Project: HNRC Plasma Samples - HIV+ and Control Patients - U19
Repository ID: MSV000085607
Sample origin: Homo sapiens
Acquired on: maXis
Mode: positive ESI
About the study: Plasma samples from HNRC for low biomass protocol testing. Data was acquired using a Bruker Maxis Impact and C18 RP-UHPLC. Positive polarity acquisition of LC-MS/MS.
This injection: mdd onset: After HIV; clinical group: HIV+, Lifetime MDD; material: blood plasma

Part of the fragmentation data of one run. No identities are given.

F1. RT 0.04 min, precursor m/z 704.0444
{84.0814;6|602.0241;19|622.0256;5|643.9498;7|644.0104;100|645.0141;18}

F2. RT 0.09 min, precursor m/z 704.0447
{84.0774;5|602.0337;11|622.0233;5|644.0107;100|645.0212;20|685.9749;6}

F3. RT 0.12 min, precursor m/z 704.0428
{84.0822;5|602.0169;7|644.0114;100|645.0116;19|646.0148;5}

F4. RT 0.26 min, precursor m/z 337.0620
{132.0029;48|138.0528;13|146.0188;35|160.0349;10|175.0460;30|178.0087;24|203.0765;34|204.0244;63|221.0513;10|233.0508;18|247.0665;9|261.0464;12|279.0564;70|337.0605;100}

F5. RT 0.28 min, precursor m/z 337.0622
{132.0030;18|141.0408;5|146.0191;14|169.0357;100|170.0398;7|175.0456;6|178.0075;8|203.0773;7|204.0249;13|231.0557;6|233.0505;8|279.0558;20|289.0609;6|337.0609;23}

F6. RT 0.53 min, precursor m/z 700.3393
{283.1399;8|302.1450;6|311.1323;5|372.0675;11|622.0312;8|644.0096;31|700.3341;100}

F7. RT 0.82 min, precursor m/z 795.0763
{174.0524;19|175.0573;4|644.0106;100|645.0137;23|646.0186;3|705.9887;3}

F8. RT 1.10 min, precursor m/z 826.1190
{188.0703;35|189.0736;4|205.0974;13|622.0286;100|623.0317;16}

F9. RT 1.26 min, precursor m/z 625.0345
{477.9898;5|540.0064;12|558.0164;4|622.0288;100|623.0320;20}

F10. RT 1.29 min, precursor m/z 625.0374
{393.9716;3|477.9901;4|540.0063;12|558.0168;4|622.0288;100|623.0319;19}

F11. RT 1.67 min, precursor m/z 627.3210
{197.1309;3|393.9781;3|395.9799;4|477.9935;5|479.9951;6|542.0120;14|623.0385;5|624.0325;100|625.0328;20|627.3185;17}

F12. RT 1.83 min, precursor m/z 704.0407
{84.0788;5|602.0222;12|603.0339;4|622.0295;4|644.0085;100|645.0079;15}

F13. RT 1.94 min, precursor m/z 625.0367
{477.9900;4|540.0071;12|558.0166;4|622.0288;100|623.0318;18}

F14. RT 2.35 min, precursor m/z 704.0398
{602.0215;9|622.0370;9|644.0100;100|645.0113;16|659.9821;5}

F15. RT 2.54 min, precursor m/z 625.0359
{477.9896;5|540.0059;12|558.0175;4|622.0292;100|623.0311;19}

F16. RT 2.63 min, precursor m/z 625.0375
{477.9902;4|540.0063;13|558.0189;4|622.0288;100|623.0315;20}

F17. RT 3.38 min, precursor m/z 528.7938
{86.0948;10|112.0860;9|158.0930;9|175.1185;14|187.1436;60|199.1066;9|251.1714;11|345.2244;17|355.7036;16|356.2027;9|364.2146;100|364.7156;50|365.2178;12|528.7900;64}

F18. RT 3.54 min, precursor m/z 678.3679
{86.0956;6|173.1288;100|174.1327;6|175.1179;12|201.1234;29|240.1328;13|258.1445;14|327.1670;6|345.1767;5|440.2488;6|511.2903;8|625.3359;8|642.3589;33|643.3575;14}

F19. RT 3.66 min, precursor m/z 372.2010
{86.0956;14|110.0716;6|124.1105;6|127.0852;5|129.0998;6|133.0600;18|142.1236;7|155.0802;6|173.0568;7|187.1443;100|188.1486;9|215.1393;37|216.1408;6|344.1793;11}

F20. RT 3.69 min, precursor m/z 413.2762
{70.0669;15|86.0981;11|120.0806;5|157.1345;15|229.1550;100|230.1592;8}

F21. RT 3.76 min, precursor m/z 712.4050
{175.1192;18|183.1503;16|211.1440;8|282.1861;12|357.7209;32|358.2269;10|526.2468;7|598.3392;7|611.8268;12|620.3455;22|620.8504;13|621.3459;7|655.8638;11|712.4044;100}

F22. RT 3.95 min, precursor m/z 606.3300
{110.0713;80|159.0905;15|166.0610;100|175.1187;29|178.1331;13|223.1558;34|234.1237;41|251.1496;97|296.1506;22|324.1448;13|437.2305;15|549.7879;38|550.2865;25|606.3309;36}

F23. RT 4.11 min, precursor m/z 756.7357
{101.0698;8|173.1295;100|175.1206;8|186.0886;8|199.1495;8|201.1237;35|240.1344;10|258.1438;14|270.1049;8|327.1700;7|328.1756;9|329.1852;8|345.1746;8|434.2010;31}

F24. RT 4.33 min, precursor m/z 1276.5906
{187.1463;26|215.1398;44|344.1813;100|345.1861;23|457.2708;30|471.1847;49|472.1692;16|1047.9683;29|1048.4645;37|1048.9603;34|1049.4524;21|1169.5251;62|1170.5359;32|1276.5977;41}

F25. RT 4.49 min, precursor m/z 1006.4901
{86.0962;17|110.0719;19|155.0819;17|263.1385;68|367.2324;26|395.2295;26|464.2098;13|677.8151;12|731.8394;19|732.3400;22|808.8779;70|809.3799;58|809.8799;28|1006.4897;100}

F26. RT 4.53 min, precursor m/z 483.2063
{191.0383;20|215.0752;13|233.0841;41|251.0961;42|257.0680;15|261.0794;69|279.0911;86|280.0923;12|297.1006;100|298.1027;16|447.1871;17|465.1953;98|466.1990;34|483.2061;23}

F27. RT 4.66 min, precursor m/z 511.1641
{175.0422;10|193.0537;6|231.0695;3|265.0782;4|275.0601;46|276.0650;8|278.0530;4|293.0701;100|294.0711;11|311.0803;20|312.0853;4}

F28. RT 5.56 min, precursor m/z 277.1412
{173.0516;9|201.0466;100|202.0499;10|219.0571;49|220.0603;6}

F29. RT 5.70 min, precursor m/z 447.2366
{121.1029;4|310.9399;5|355.2586;4|387.2175;22|388.2197;5|447.2371;100}

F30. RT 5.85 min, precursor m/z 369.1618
{98.0058;100|99.0133;9|117.0692;9|120.0798;9|138.0376;25|155.0268;68|156.0462;17|169.0788;17|187.0890;18|213.0680;16|247.9340;7|250.1589;35|251.1628;8|284.1383;9}

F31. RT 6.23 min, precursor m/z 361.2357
{91.0528;4|105.0716;9|109.0627;4|117.0711;6|131.0012;4|133.1039;6|155.0079;5|169.1011;11|171.1166;6|343.1985;5|359.2231;12|361.2357;100}

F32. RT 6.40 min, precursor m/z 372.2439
{130.9999;1|149.0113;1|251.1555;1|355.1443;1|356.2145;14|357.2196;6|358.2248;1|360.1847;1|372.2442;100}

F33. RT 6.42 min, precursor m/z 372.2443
{130.9998;1|175.1409;1|201.1674;1|236.1304;1|251.0993;1|251.1514;1|329.1996;1|355.1447;1|356.2119;15|357.2149;5|357.2767;1|358.2135;1|360.1866;1|372.2441;100}

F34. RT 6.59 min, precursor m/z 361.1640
{70.9954;3|98.0058;49|117.0702;7|120.0814;4|140.0527;100|141.0556;9|142.0483;4|171.0954;19|197.0741;36|198.0778;4|250.1596;19|251.1627;4|268.1490;10}

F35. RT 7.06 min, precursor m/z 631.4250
{317.1794;37|318.1825;6|335.1897;100|336.1926;19|337.1916;3|353.2009;77|354.2047;18|355.2065;3|595.4031;4}

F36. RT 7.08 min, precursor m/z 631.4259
{155.1190;7|183.1109;3|317.1794;38|318.1837;8|335.1905;100|336.1939;16|337.1919;5|353.2005;82|354.2040;14|595.4033;3}

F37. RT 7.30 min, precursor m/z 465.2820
{93.0687;6|131.0833;6|143.0831;6|145.0999;6|147.1174;5|161.0961;6|187.1523;5|269.2235;7|287.2419;5|292.2992;13|293.3029;6|341.1828;5|446.3032;5|465.2809;100}

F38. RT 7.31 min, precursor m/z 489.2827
{283.2059;4|341.1791;15|359.1934;6|419.1812;6|489.2824;100}

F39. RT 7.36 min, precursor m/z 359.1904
{77.0046;4|105.0024;5|110.9757;7|183.1135;4|191.0368;9|202.0481;4|207.0339;6|209.0485;10|215.0567;4|227.0585;5|341.1781;100|342.1852;17|343.1934;9|359.1886;54}

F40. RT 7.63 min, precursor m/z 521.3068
{339.2260;4|461.2069;6|521.3081;100}

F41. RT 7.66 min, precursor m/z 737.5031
{321.2367;3|477.3550;2|737.5042;100}

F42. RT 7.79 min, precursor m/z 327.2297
{95.0146;26|117.0704;26|121.1020;20|149.1353;19|153.0015;17|186.2223;100|187.2238;28|327.2327;31}

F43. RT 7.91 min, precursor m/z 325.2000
{186.2233;100|323.2369;23|325.1986;65}

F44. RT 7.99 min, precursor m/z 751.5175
{155.1071;1|425.2184;5|425.2880;1|491.3668;2|493.3890;5|494.3874;1|751.5172;100}

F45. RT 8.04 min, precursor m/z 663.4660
{663.4661;100}

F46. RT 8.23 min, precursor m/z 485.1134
{149.1330;8|153.1272;6|155.1425;7|483.2448;8|485.1112;100}

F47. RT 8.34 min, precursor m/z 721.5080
{721.4030;2|721.5079;100}

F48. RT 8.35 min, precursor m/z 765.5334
{149.1330;5|644.0225;5|765.5338;100}

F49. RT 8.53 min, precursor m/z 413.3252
{319.1922;6|331.2348;3|337.2053;17|413.3243;100}

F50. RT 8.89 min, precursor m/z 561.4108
{339.2492;6|559.1309;100|559.4046;9|561.4116;60}

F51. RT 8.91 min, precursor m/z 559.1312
{223.0632;3|224.0658;3|225.0378;2|225.0594;2|281.0538;2|285.0081;2|287.0097;2|300.0615;2|301.0593;3|355.0697;3|357.0694;5|543.4057;2|557.3919;2|559.1316;100}

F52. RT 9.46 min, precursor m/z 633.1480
{149.0457;3|223.0643;6|225.0449;2|285.0126;2|287.0088;3|300.0656;3|301.0626;4|355.0671;5|356.0725;7|357.0693;10|360.0331;3|361.0284;2|372.1061;2|633.1500;100}

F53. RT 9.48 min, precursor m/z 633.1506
{223.0648;3|225.0603;3|227.0397;2|285.0109;4|287.0085;3|299.0620;3|300.0621;3|301.0602;4|355.0705;5|356.0731;5|357.0671;12|361.0290;2|373.0977;2|633.1499;100}

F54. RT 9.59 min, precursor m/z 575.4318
{83.0862;6|95.0855;5|97.1010;7|109.1029;5|119.0875;7|121.0987;8|125.0967;6|139.1114;5|203.1284;6|279.2360;7|295.1919;8|389.3395;6|557.4543;10|575.4263;100}

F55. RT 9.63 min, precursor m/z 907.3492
{119.0853;2|283.0193;18|443.2555;2|625.2717;3|627.5297;7|649.5160;5|907.3505;100}

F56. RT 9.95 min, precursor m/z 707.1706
{284.8158;3|285.0157;4|299.0614;4|343.0202;3|355.0657;6|356.0681;5|357.0669;12|358.0619;4|360.0249;3|361.0308;4|373.1043;4|431.0863;4|705.4547;3|707.1679;100}

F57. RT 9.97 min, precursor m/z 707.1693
{223.0631;4|285.0086;4|287.0092;3|299.0630;4|301.0617;4|355.0705;6|356.0707;6|357.0699;9|358.0684;2|359.0290;3|360.0299;3|361.0278;3|431.0865;3|707.1688;100}

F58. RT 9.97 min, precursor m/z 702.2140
{223.0632;46|225.0430;12|281.0531;12|285.0101;24|297.0826;12|299.0622;37|300.0620;11|341.0207;16|355.0708;100|356.0714;44|357.0695;19|359.0284;43|371.1024;23|429.0888;17}

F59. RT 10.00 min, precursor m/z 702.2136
{223.0638;48|281.0521;20|285.0116;26|297.0867;14|299.0618;45|300.0624;14|341.0177;17|355.0704;100|356.0718;30|357.0699;20|359.0287;49|360.0272;12|371.1020;27|429.0876;26}

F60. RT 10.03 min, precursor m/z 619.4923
{289.9428;5|331.9546;8|339.2499;5|393.9718;20|413.9772;14|415.9733;13|455.9878;17|457.9824;6|475.9930;17|477.9882;39|540.0061;100|541.0095;8|558.0162;31|619.4929;5}
